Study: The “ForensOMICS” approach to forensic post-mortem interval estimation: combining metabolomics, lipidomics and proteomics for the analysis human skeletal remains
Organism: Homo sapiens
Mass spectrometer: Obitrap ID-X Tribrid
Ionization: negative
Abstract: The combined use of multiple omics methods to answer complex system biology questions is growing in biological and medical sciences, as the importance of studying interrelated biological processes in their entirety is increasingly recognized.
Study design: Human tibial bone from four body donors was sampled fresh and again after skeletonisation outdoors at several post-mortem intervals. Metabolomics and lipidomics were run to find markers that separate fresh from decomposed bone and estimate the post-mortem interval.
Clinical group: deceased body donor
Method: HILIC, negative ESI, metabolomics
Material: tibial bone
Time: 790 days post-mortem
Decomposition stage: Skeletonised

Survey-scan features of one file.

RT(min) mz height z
2.97 387.201 6.3e4 -
2.97 837.164 4.2e4 1
2.98 835.165 6.4e4 -
2.98 882.171 4.2e4 -
2.98 369.172 3.9e4 -
2.98 645.414 3.3e4 -
2.98 627.052 3.3e4 1
2.98 701.162 3.2e4 -
2.98 407.187 2.8e4 -
2.98 548.941 2.4e4 -
2.99 387.095 1.0e5 1
2.99 674.146 4.1e4 -
2.99 469.911 2.9e4 -
2.99 448.848 2.5e4 -
3.00 576.428 2.4e4 -
3.01 467.336 4.6e4 -
3.02 672.147 9.9e4 1
3.02 797.142 3.6e4 1
3.03 795.144 4.6e4 -
3.03 445.083 2.4e4 -
3.03 420.904 2.3e4 -
3.04 465.356 1.1e5 1
3.04 823.164 4.5e4 1
3.04 919.149 4.3e4 1
3.04 796.145 3.8e4 -
3.04 375.273 2.4e4 -
3.04 759.167 2.4e4 1
3.05 639.537 3.5e4 -
3.05 488.321 2.9e4 -
3.05 488.892 2.3e4 -
3.06 625.150 2.5e4 -
3.08 495.367 4.5e4 -
3.09 559.344 9.7e4 1
3.09 929.574 4.0e4 1
3.09 731.329 4.0e4 1
3.09 684.337 3.0e4 -
3.09 554.380 2.4e4 -
3.09 624.365 2.4e4 -
3.10 806.173 9.5e4 1
3.10 822.163 4.3e4 -
3.10 774.375 3.7e4 1
3.10 873.157 2.6e4 1
3.11 464.312 5.4e4 1
3.12 655.419 6.5e4 1
3.12 968.569 2.6e4 1
3.13 805.173 1.2e5 -
3.13 995.148 4.5e4 1
3.13 354.290 3.1e4 -
3.13 994.584 3.1e4 1
3.13 898.162 2.8e4 1
3.13 949.157 2.8e4 1
3.13 1091.572 2.4e4 -
3.14 977.595 5.6e4 1
3.14 624.865 2.7e4 -
3.15 881.170 8.3e4 1
3.15 967.566 4.0e4 -
3.16 650.865 4.8e4 -
3.16 493.334 4.4e4 1
3.17 459.346 8.5e4 1
3.17 466.328 2.5e4 -
3.18 718.853 2.8e4 -
3.19 370.273 6.4e4 1
3.20 445.258 8.0e4 -
3.20 423.307 4.8e4 -
3.20 576.861 2.9e4 -
3.20 553.329 2.7e4 -
3.20 540.371 2.4e4 1
3.21 572.850 2.7e4 -
3.21 730.826 2.3e4 -
3.22 724.809 2.6e4 -
3.24 467.408 2.9e4 1
3.24 556.878 2.9e4 -
3.24 442.352 2.4e4 -
3.25 517.298 4.4e4 -
3.25 853.656 3.5e4 1
3.25 589.369 2.5e4 -
3.26 533.422 3.6e4 -
3.26 402.979 2.8e4 -
3.26 396.289 2.6e4 -
3.26 507.350 2.5e4 -
3.26 579.424 2.4e4 -
3.27 508.874 3.1e4 -
3.27 706.433 2.6e4 -
3.27 644.848 2.5e4 -
3.27 481.351 2.4e4 -
3.28 412.121 6.8e4 -
3.29 396.216 5.4e4 1
3.29 678.434 2.8e4 -
3.30 588.428 5.5e4 1
3.32 772.374 1.0e5 1
3.32 484.325 7.4e4 -
3.32 730.327 7.0e4 -
3.32 677.431 5.7e4 -
3.32 900.987 3.6e4 -
3.32 698.483 2.5e4 -
3.33 557.455 4.2e4 1
3.33 697.408 2.9e4 -
3.33 620.458 2.7e4 -
3.33 658.288 2.6e4 -
3.34 849.198 6.5e4 1
3.34 528.164 3.3e4 -
3.34 630.492 2.8e4 -
3.34 581.138 2.5e4 -
3.35 369.157 1.2e5 -
3.35 689.391 3.2e4 -
3.35 501.145 2.4e4 -
3.36 765.512 1.2e5 1
3.36 675.387 1.1e5 1
3.36 641.373 9.5e4 1
3.36 648.368 9.3e4 1
3.36 729.622 8.9e4 1
3.36 439.352 7.7e4 -
3.36 633.340 7.4e4 -
3.36 438.287 6.7e4 -
3.36 683.420 6.2e4 1
3.36 409.289 4.3e4 -
3.36 985.600 4.3e4 -
3.36 534.282 4.1e4 -
3.36 686.427 4.0e4 -
3.36 660.521 3.7e4 -
3.36 411.382 2.8e4 -
3.36 644.380 2.8e4 -
3.36 586.357 2.8e4 -
3.36 584.215 2.8e4 -
3.36 713.472 2.7e4 -
3.36 376.105 2.6e4 -
3.36 718.363 2.5e4 -
3.36 517.346 2.5e4 -
3.36 691.186 2.4e4 -
3.36 681.504 2.3e4 -
3.37 730.436 1.2e5 1
3.37 691.534 1.1e5 1
3.37 381.193 1.0e5 1
3.37 511.174 9.8e4 1
3.37 584.396 9.5e4 1
3.37 431.191 8.0e4 1
3.37 479.372 7.4e4 1
3.37 740.602 7.0e4 1
3.37 730.573 6.8e4 1
3.37 420.321 6.6e4 -
3.37 561.301 6.6e4 1
3.37 772.483 6.3e4 1
3.37 527.287 5.9e4 1
3.37 600.373 5.6e4 1
3.37 515.349 5.6e4 -
3.37 422.111 5.0e4 -
3.37 469.127 4.9e4 1
3.37 525.377 4.9e4 1
3.37 397.087 4.7e4 -
3.37 542.368 4.6e4 -
3.37 549.450 4.3e4 1
3.37 764.576 3.7e4 1
3.37 625.260 3.6e4 -
3.37 546.287 3.5e4 -
3.37 650.456 3.4e4 -
3.37 757.592 3.2e4 -
3.37 462.342 3.0e4 -
3.37 687.595 2.8e4 -
3.37 671.295 2.3e4 -
3.38 439.282 9.6e4 1
3.38 592.294 7.8e4 1
3.38 447.346 6.1e4 1
3.38 805.620 5.4e4 1
3.38 535.321 5.3e4 1
3.38 402.161 4.4e4 -
3.38 559.305 4.1e4 1
3.38 519.392 3.6e4 -
3.38 377.243 3.4e4 -
3.38 1050.610 3.3e4 1
3.38 463.326 3.1e4 -
3.38 608.319 3.1e4 -
3.38 370.159 3.0e4 -
3.38 857.499 3.0e4 1
3.38 758.595 2.9e4 -
3.38 846.708 2.9e4 -
3.38 513.298 2.8e4 -
3.38 525.001 2.6e4 -
3.38 821.143 2.6e4 -
3.38 822.612 2.4e4 -
3.39 411.268 6.5e4 1
3.39 617.182 5.7e4 -
3.39 549.195 5.1e4 -
3.39 603.308 4.8e4 -
3.39 510.387 4.6e4 -
3.39 685.169 4.5e4 -
3.39 583.213 4.3e4 -
3.39 641.105 4.1e4 1
3.39 1033.620 3.2e4 1
3.39 849.660 3.2e4 -
3.39 375.256 2.9e4 -
3.39 991.422 2.8e4 -
3.39 597.508 2.6e4 -
3.39 497.315 2.6e4 -
3.39 436.308 2.5e4 -
3.39 358.149 2.4e4 -
3.39 440.355 2.4e4 -
3.39 404.158 2.3e4 -
3.39 477.341 2.3e4 -
3.40 536.197 6.0e4 1
3.40 385.191 5.7e4 1
